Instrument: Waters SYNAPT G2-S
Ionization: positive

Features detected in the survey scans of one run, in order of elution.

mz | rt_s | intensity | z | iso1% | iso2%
157.101 | 355 | 1.0e3 | - | - | -
225.110 | 355 | 9.9e2 | - | - | -
165.071 | 355 | 9.4e2 | - | - | -
421.147 | 355 | 9.2e2 | - | - | -
169.102 | 355 | 8.1e2 | - | - | -
183.117 | 355 | 7.0e2 | - | - | -
229.086 | 355 | 5.7e2 | - | - | -
207.112 | 355 | 5.3e2 | - | - | -
427.158 | 359 | 1.4e3 | - | - | -
435.163 | 359 | 1.3e3 | - | - | -
245.117 | 359 | 1.0e3 | - | - | -
137.097 | 359 | 7.1e2 | - | - | -
317.119 | 359 | 6.4e2 | - | - | -
161.060 | 359 | 6.1e2 | - | - | -
435.195 | 359 | 5.8e2 | - | - | -
152.987 | 359 | 5.7e2 | - | - | -
277.107 | 359 | 5.0e2 | - | - | -
180.102 | 363 | 1.4e3 | - | - | -
235.169 | 363 | 1.1e3 | - | - | -
203.143 | 363 | 9.5e2 | - | - | -
413.216 | 363 | 8.6e2 | - | - | -
276.126 | 363 | 6.0e2 | - | - | -
385.147 | 367 | 1.6e3 | - | - | -
221.154 | 367 | 1.6e3 | - | - | -
179.069 | 367 | 1.1e3 | - | - | -
129.069 | 367 | 1.1e3 | - | - | -
499.213 | 367 | 1.0e3 | - | - | -
143.086 | 367 | 9.7e2 | - | - | -
135.081 | 367 | 9.0e2 | - | - | -
471.157 | 367 | 8.3e2 | - | - | -
121.065 | 367 | 7.8e2 | - | - | -
379.175 | 367 | 6.7e2 | - | - | -
273.167 | 367 | 6.3e2 | - | - | -
233.154 | 371 | 1.7e3 | - | - | -
291.121 | 371 | 1.6e3 | - | - | -
305.186 | 371 | 1.5e3 | - | - | -
259.094 | 371 | 1.4e3 | - | - | -
311.145 | 371 | 1.3e3 | - | - | -
107.086 | 371 | 1.3e3 | - | - | -
217.123 | 371 | 1.2e3 | - | - | -
393.223 | 371 | 8.9e2 | - | - | -
239.089 | 371 | 6.7e2 | - | - | -
191.143 | 371 | 5.1e2 | - | - | -
195.138 | 375 | 1.5e3 | - | - | -
249.147 | 375 | 1.4e3 | - | - | -
177.128 | 375 | 1.2e3 | - | - | -
433.146 | 375 | 1.1e3 | - | - | -
339.177 | 375 | 9.1e2 | - | - | -
447.163 | 375 | 6.7e2 | - | - | -
471.214 | 375 | 5.6e2 | - | - | -
315.122 | 375 | 4.6e2 | - | - | -
351.179 | 375 | 4.6e2 | - | - | -
118.066 | 380 | 1.4e3 | - | - | -
201.164 | 380 | 9.7e2 | - | - | -
171.118 | 380 | 8.6e2 | - | - | -
553.260 | 380 | 8.5e2 | - | - | -
241.195 | 380 | 8.3e2 | - | - | -
301.141 | 380 | 8.0e2 | - | - | -
213.164 | 380 | 7.6e2 | - | - | -
185.133 | 380 | 7.4e2 | - | - | -
163.112 | 380 | 7.2e2 | - | - | -
259.132 | 380 | 6.9e2 | - | - | -
309.132 | 380 | 5.7e2 | - | - | -
172.977 | 383 | 1.6e3 | - | - | -
221.117 | 383 | 1.4e3 | - | - | -
130.050 | 383 | 1.3e3 | - | - | -
233.080 | 383 | 1.1e3 | - | - | -
321.167 | 383 | 1.1e3 | - | - | -
401.215 | 383 | 9.7e2 | - | - | -
555.278 | 383 | 3.7e2 | - | - | -
219.138 | 388 | 1.5e3 | - | - | -
389.117 | 388 | 1.5e3 | - | - | -
351.142 | 388 | 1.3e3 | - | - | -
297.221 | 388 | 1.2e3 | - | - | -
205.122 | 388 | 1.2e3 | - | - | -
363.179 | 388 | 1.1e3 | - | - | -
316.157 | 388 | 1.0e3 | - | - | -
179.144 | 388 | 9.7e2 | - | - | -
211.148 | 388 | 9.0e2 | - | - | -
427.194 | 388 | 8.9e2 | - | - | -
175.112 | 388 | 8.3e2 | - | - | -
273.184 | 388 | 7.9e2 | - | - | -
391.174 | 388 | 7.6e2 | - | - | -
395.206 | 388 | 6.6e2 | - | - | -
333.169 | 388 | 4.9e2 | - | - | -
533.271 | 392 | 1.7e3 | - | - | -
239.163 | 392 | 1.4e3 | - | - | -
481.204 | 392 | 1.4e3 | - | - | -
507.252 | 392 | 1.4e3 | - | - | -
450.216 | 392 | 1.3e3 | - | - | -
395.168 | 392 | 1.3e3 | - | - | -
177.091 | 392 | 1.3e3 | - | - | -
551.244 | 392 | 1.2e3 | - | - | -
149.133 | 392 | 1.1e3 | - | - | -
375.179 | 392 | 1.0e3 | - | - | -
395.240 | 392 | 9.2e2 | - | - | -
353.229 | 392 | 8.6e2 | - | - | -
337.162 | 392 | 8.0e2 | - | - | -
425.178 | 392 | 7.0e2 | - | - | -
307.151 | 392 | 6.2e2 | - | - | -
302.136 | 392 | 6.1e2 | - | - | -
319.151 | 392 | 5.9e2 | - | - | -
377.230 | 392 | 4.4e2 | - | - | -
135.117 | 395 | 1.4e3 | - | - | -
531.218 | 395 | 1.2e3 | - | - | -
261.148 | 395 | 1.2e3 | - | - | -
183.120 | 395 | 9.8e2 | - | - | -
314.176 | 395 | 9.3e2 | - | - | -
289.142 | 395 | 8.6e2 | - | - | -
391.210 | 395 | 7.4e2 | - | - | -
333.205 | 395 | 7.0e2 | - | - | -
411.199 | 395 | 6.9e2 | - | - | -
315.196 | 395 | 5.7e2 | - | - | -
199.113 | 395 | 4.0e2 | - | - | -
337.251 | 400 | 1.5e3 | - | - | -
263.163 | 400 | 1.3e3 | - | - | -
109.102 | 400 | 1.3e3 | - | - | -
138.055 | 400 | 1.3e3 | - | - | -
291.158 | 400 | 8.4e2 | - | - | -
367.210 | 400 | 5.4e2 | - | - | -
237.185 | 404 | 1.7e3 | - | - | -
289.179 | 404 | 1.6e3 | - | - | -
446.289 | 404 | 1.3e3 | - | - | -
469.203 | 404 | 1.1e3 | - | - | -
249.185 | 404 | 9.4e2 | - | - | -
271.169 | 404 | 8.6e2 | - | - | -
305.172 | 404 | 8.3e2 | - | - | -
493.204 | 404 | 7.3e2 | - | - | -
307.190 | 404 | 7.3e2 | - | - | -
277.179 | 404 | 7.2e2 | - | - | -
423.201 | 404 | 5.7e2 | - | - | -
251.164 | 404 | 5.1e2 | - | - | -
243.139 | 404 | 3.9e2 | - | - | -
147.117 | 408 | 1.5e3 | - | - | -
247.169 | 408 | 1.4e3 | - | - | -
283.172 | 408 | 8.5e2 | - | - | -
189.128 | 408 | 7.1e2 | - | - | -
207.138 | 408 | 6.9e2 | - | - | -
217.159 | 408 | 6.8e2 | - | - | -
273.148 | 408 | 6.7e2 | - | - | -
207.175 | 412 | 1.6e3 | - | - | -
323.183 | 412 | 1.5e3 | - | - | -
463.190 | 412 | 1.5e3 | - | - | -
465.211 | 412 | 1.4e3 | - | - | -
175.148 | 412 | 1.2e3 | - | - | -
193.122 | 412 | 1.0e3 | - | - | -
137.133 | 412 | 8.2e2 | - | - | -
347.185 | 412 | 7.7e2 | - | - | -
409.220 | 412 | 7.6e2 | - | - | -
303.194 | 412 | 7.6e2 | - | - | -
549.306 | 412 | 7.3e2 | - | - | -
507.219 | 412 | 7.3e2 | - | - | -
309.167 | 412 | 7.1e2 | - | - | -
285.129 | 412 | 5.4e2 | - | - | -
261.183 | 412 | 5.0e2 | - | - | -
365.194 | 417 | 1.1e3 | - | - | -
303.231 | 417 | 5.0e2 | - | - | -
143.959 | 417 | 3.9e2 | - | - | -
455.224 | 420 | 1.5e3 | - | - | -
173.133 | 420 | 1.2e3 | - | - | -
263.200 | 420 | 1.1e3 | - | - | -
589.299 | 420 | 9.7e2 | - | - | -
429.245 | 420 | 7.9e2 | - | - | -
523.250 | 420 | 7.0e2 | - | - | -
509.234 | 420 | 5.3e2 | - | - | -
375.216 | 420 | 4.9e2 | - | - | -
324.120 | 420 | 4.8e2 | - | - | -
267.171 | 424 | 8.2e2 | - | - | -
467.225 | 424 | 6.2e2 | - | - | -
537.265 | 424 | 5.8e2 | - | - | -
321.241 | 428 | 6.4e2 | - | - | -
207.102 | 428 | 3.5e2 | - | - | -
273.096 | 428 | 2.9e2 | - | - | -
101.965 | 428 | 2.5e2 | - | - | -
631.343 | 432 | 1.3e3 | - | - | -
315.172 | 432 | 1.2e3 | - | - | -
308.207 | 432 | 1.0e3 | - | - | -
339.176 | 432 | 8.5e2 | - | - | -
295.187 | 432 | 3.2e2 | - | - | -
397.186 | 432 | 2.5e2 | - | - | -
383.164 | 437 | 5.1e2 | - | - | -
293.174 | 437 | 3.1e2 | - | - | -
419.204 | 440 | 8.3e2 | - | - | -
495.255 | 440 | 7.1e2 | - | - | -
103.956 | 440 | 5.6e2 | - | - | -
470.242 | 440 | 3.5e2 | - | - | -
141.984 | 445 | 1.4e3 | - | - | -
255.157 | 445 | 4.8e2 | - | - | -
368.279 | 448 | 9.9e2 | - | - | -
305.173 | 448 | 7.1e2 | - | - | -
149.024 | 448 | 6.6e2 | - | - | -
288.922 | 448 | 4.8e2 | - | - | -
148.112 | 448 | 2.7e2 | - | - | -
449.250 | 452 | 1.5e3 | - | - | -
537.302 | 452 | 5.9e2 | - | - | -
269.175 | 452 | 4.5e2 | - | - | -
112.968 | 452 | 4.0e2 | - | - | -
141.958 | 452 | 3.1e2 | - | - | -
209.153 | 452 | 2.9e2 | - | - | -
315.158 | 452 | 2.0e2 | - | - | -
329.192 | 456 | 4.8e2 | - | - | -
157.083 | 456 | 3.4e2 | - | - | -
136.048 | 456 | 2.4e2 | - | - | -
345.166 | 456 | 2.3e2 | - | - | -
145.954 | 456 | 2.3e2 | - | - | -
317.136 | 460 | 1.4e3 | - | - | -
323.183 | 460 | 1.3e3 | - | - | -
345.206 | 460 | 4.2e2 | - | - | -
293.172 | 465 | 1.1e3 | - | - | -
104.071 | 465 | 1.6e2 | - | - | -
228.269 | 468 | 9.2e2 | - | - | -
311.183 | 468 | 3.9e2 | - | - | -
101.959 | 468 | 3.1e2 | - | - | -
251.162 | 468 | 3.1e2 | - | - | -
379.244 | 468 | 2.5e2 | - | - | -
137.965 | 468 | 2.1e2 | - | - | -
140.962 | 468 | 1.8e2 | - | - | -
126.961 | 473 | 5.6e2 | - | - | -
385.179 | 473 | 5.0e2 | - | - | -
414.267 | 473 | 3.9e2 | - | - | -
311.219 | 473 | 3.8e2 | - | - | -
255.120 | 473 | 1.7e2 | - | - | -
249.182 | 476 | 1.3e3 | - | - | -
337.198 | 476 | 5.3e2 | - | - | -
165.992 | 476 | 4.9e2 | - | - | -
191.107 | 476 | 2.6e2 | - | - | -
145.982 | 476 | 2.2e2 | - | - | -
186.185 | 480 | 7.5e2 | - | - | -
249.146 | 480 | 2.4e2 | - | - | -
259.167 | 484 | 1.5e3 | - | - | -
351.214 | 484 | 1.1e3 | - | - | -
108.069 | 484 | 2.5e2 | - | - | -
466.301 | 484 | 2.1e2 | - | - | -
341.268 | 484 | 1.6e2 | - | - | -
325.237 | 484 | 1.5e2 | - | - | -
100.510 | 488 | 6.7e2 | - | - | -
299.182 | 488 | 6.4e2 | - | - | -
268.300 | 488 | 4.0e2 | - | - | -
133.975 | 488 | 3.0e2 | - | - | -
167.987 | 488 | 2.7e2 | - | - | -
118.975 | 488 | 1.8e2 | - | - | -
361.149 | 488 | 1.8e2 | - | - | -
325.199 | 492 | 1.1e3 | - | - | -
395.242 | 492 | 7.1e2 | - | - | -
367.246 | 492 | 6.1e2 | - | - | -
339.251 | 492 | 4.5e2 | - | - | -
311.222 | 492 | 2.6e2 | - | - | -
249.183 | 496 | 1.3e3 | - | - | -
271.188 | 496 | 1.3e3 | - | - | -
436.345 | 496 | 1.0e3 | 1 | 22 | -
279.095 | 496 | 9.5e2 | - | - | -
117.960 | 496 | 9.1e2 | - | - | -
299.219 | 496 | 5.6e2 | - | - | -
143.981 | 496 | 5.2e2 | - | - | -
200.202 | 496 | 5.1e2 | - | - | -
180.113 | 496 | 2.0e2 | - | - | -
116.963 | 496 | 2.0e2 | - | - | -
216.129 | 496 | 1.7e2 | - | - | -
124.965 | 501 | 1.1e3 | - | - | -
321.204 | 501 | 7.2e2 | - | - | -
291.193 | 501 | 3.3e2 | - | - | -
133.064 | 504 | 1.5e3 | - | - | -
230.143 | 504 | 3.9e2 | - | - | -
293.209 | 507 | 8.7e2 | - | - | -
383.308 | 507 | 4.4e2 | - | - | -
207.175 | 507 | 3.0e2 | - | - | -
271.168 | 507 | 2.8e2 | - | - | -
207.097 | 507 | 2.1e2 | - | - | -
357.147 | 507 | 1.8e2 | - | - | -
220.111 | 512 | 6.1e2 | - | - | -
263.163 | 512 | 2.6e2 | - | - | -
333.238 | 512 | 2.4e2 | - | - | -
275.199 | 512 | 1.9e2 | - | - | -
105.034 | 516 | 1.1e3 | - | - | -
379.245 | 516 | 5.4e2 | - | - | -
132.056 | 516 | 4.1e2 | - | - | -
251.125 | 516 | 3.2e2 | - | - | -
164.081 | 516 | 2.3e2 | - | - | -
269.209 | 520 | 1.5e3 | - | - | -
353.230 | 520 | 1.2e3 | - | - | -
281.172 | 520 | 1.2e3 | - | - | -
473.307 | 520 | 1.1e3 | - | - | -
561.359 | 520 | 5.7e2 | - | - | -
329.208 | 520 | 5.6e2 | - | - | -
605.387 | 520 | 4.4e2 | - | - | -
319.224 | 520 | 3.8e2 | - | - | -
219.175 | 520 | 3.8e2 | - | - | -
289.176 | 520 | 2.5e2 | - | - | -
351.155 | 524 | 6.7e2 | - | - | -
329.171 | 524 | 2.5e2 | - | - | -
508.386 | 529 | 8.1e2 | - | - | -
397.324 | 529 | 4.5e2 | - | - | -
175.130 | 529 | 2.5e2 | - | - | -
289.124 | 529 | 2.0e2 | - | - | -
349.235 | 532 | 6.8e2 | - | - | -
638.386 | 532 | 5.5e2 | - | - | -
174.089 | 532 | 5.2e2 | - | - | -
315.192 | 532 | 5.2e2 | - | - | -
235.206 | 532 | 3.4e2 | - | - | -
339.158 | 532 | 3.1e2 | - | - | -
134.072 | 532 | 3.0e2 | - | - | -
152.071 | 532 | 2.3e2 | - | - | -
162.908 | 532 | 2.0e2 | - | - | -
114.092 | 535 | 4.1e2 | - | - | -
345.239 | 535 | 3.3e2 | - | - | -
351.213 | 535 | 3.0e2 | - | - | -
572.413 | 535 | 2.5e2 | - | - | -
291.229 | 540 | 1.6e3 | - | - | -
550.431 | 540 | 1.1e3 | - | - | -
292.232 | 540 | 6.1e2 | - | - | -
321.240 | 540 | 5.7e2 | - | - | -
138.055 | 540 | 3.3e2 | - | - | -
343.172 | 540 | 2.3e2 | - | - | -
282.279 | 544 | 1.0e3 | - | - | -
306.245 | 544 | 3.5e2 | - | - | -
371.163 | 544 | 2.5e2 | - | - | -
300.885 | 544 | 2.3e2 | - | - | -
259.153 | 544 | 2.2e2 | - | - | -
161.018 | 544 | 1.6e2 | - | - | -
311.219 | 548 | 1.5e3 | - | - | -
315.229 | 548 | 1.0e3 | - | - | -
343.223 | 548 | 6.3e2 | - | - | -
307.224 | 548 | 4.7e2 | - | - | -
241.179 | 548 | 3.8e2 | - | - | -
322.867 | 548 | 2.8e2 | - | - | -
258.821 | 548 | 2.5e2 | - | - | -
242.848 | 552 | 1.1e3 | - | - | -
307.187 | 552 | 5.7e2 | - | - | -
156.043 | 552 | 5.3e2 | - | - | -
592.809 | 552 | 4.0e2 | - | - | -
249.148 | 552 | 4.0e2 | - | - | -
497.390 | 552 | 3.6e2 | - | - | -
244.845 | 552 | 3.4e2 | - | - | -
273.131 | 552 | 3.1e2 | - | - | -
182.895 | 552 | 2.9e2 | - | - | -
351.255 | 552 | 2.7e2 | - | - | -
187.127 | 557 | 1.2e3 | - | - | -
224.030 | 557 | 9.3e2 | - | - | -
311.218 | 557 | 4.9e2 | - | - | -
374.302 | 557 | 4.8e2 | - | - | -
139.087 | 557 | 4.5e2 | - | - | -
174.091 | 557 | 3.2e2 | - | - | -
684.202 | 557 | 3.0e2 | - | - | -
329.244 | 557 | 2.3e2 | - | - | -
686.200 | 557 | 2.0e2 | - | - | -
305.246 | 560 | 1.6e3 | 1 | 15 | -
218.109 | 560 | 8.1e2 | - | - | -
128.954 | 560 | 6.6e2 | - | - | -
524.826 | 560 | 5.6e2 | - | - | -
622.470 | 560 | 4.9e2 | - | - | -
443.300 | 560 | 4.2e2 | - | - | -
378.821 | 560 | 4.1e2 | - | - | -
346.788 | 560 | 4.0e2 | - | - | -
137.071 | 560 | 3.7e2 | - | - | -
323.123 | 560 | 3.5e2 | - | - | -
355.244 | 560 | 3.5e2 | - | - | -
308.207 | 560 | 3.1e2 | - | - | -
277.175 | 560 | 2.8e2 | - | - | -
221.077 | 560 | 2.7e2 | - | - | -
336.838 | 560 | 2.7e2 | - | - | -
229.082 | 560 | 2.6e2 | - | - | -
664.514 | 560 | 2.6e2 | - | - | -
349.232 | 560 | 2.5e2 | - | - | -
100.076 | 560 | 2.4e2 | - | - | -
360.244 | 564 | 1.3e3 | - | - | -
200.863 | 564 | 9.7e2 | - | - | -
320.863 | 564 | 9.2e2 | - | - | -
285.204 | 564 | 6.3e2 | - | - | -
319.262 | 564 | 5.2e2 | - | - | -
157.084 | 564 | 5.2e2 | - | - | -
375.212 | 564 | 5.0e2 | - | - | -
339.159 | 564 | 3.8e2 | - | - | -
190.098 | 564 | 3.8e2 | - | - | -
325.236 | 564 | 3.7e2 | - | - | -
429.239 | 564 | 3.7e2 | - | - | -
217.081 | 564 | 3.0e2 | - | - | -
156.987 | 564 | 2.4e2 | - | - | -
467.297 | 564 | 2.2e2 | - | - | -
141.067 | 564 | 1.8e2 | - | - | -
192.149 | 564 | 1.7e2 | - | - | -
271.151 | 568 | 1.0e3 | - | - | -
407.278 | 568 | 7.4e2 | - | - | -
350.256 | 568 | 6.5e2 | - | - | -
409.263 | 568 | 6.2e2 | - | - | -
226.160 | 568 | 6.1e2 | - | - | -
293.171 | 568 | 5.8e2 | - | - | -
317.136 | 568 | 5.4e2 | - | - | -
164.119 | 568 | 5.1e2 | - | - | -
235.131 | 568 | 4.8e2 | - | - | -
317.208 | 568 | 4.8e2 | - | - | -
305.157 | 568 | 4.3e2 | - | - | -
310.835 | 568 | 4.2e2 | - | - | -
151.088 | 568 | 4.2e2 | - | - | -
135.093 | 568 | 3.4e2 | - | - | -
195.124 | 568 | 3.0e2 | - | - | -
265.142 | 568 | 2.9e2 | - | - | -
184.980 | 568 | 2.5e2 | - | - | -
186.888 | 568 | 2.5e2 | - | - | -
249.049 | 568 | 2.3e2 | - | - | -
253.877 | 568 | 2.1e2 | - | - | -
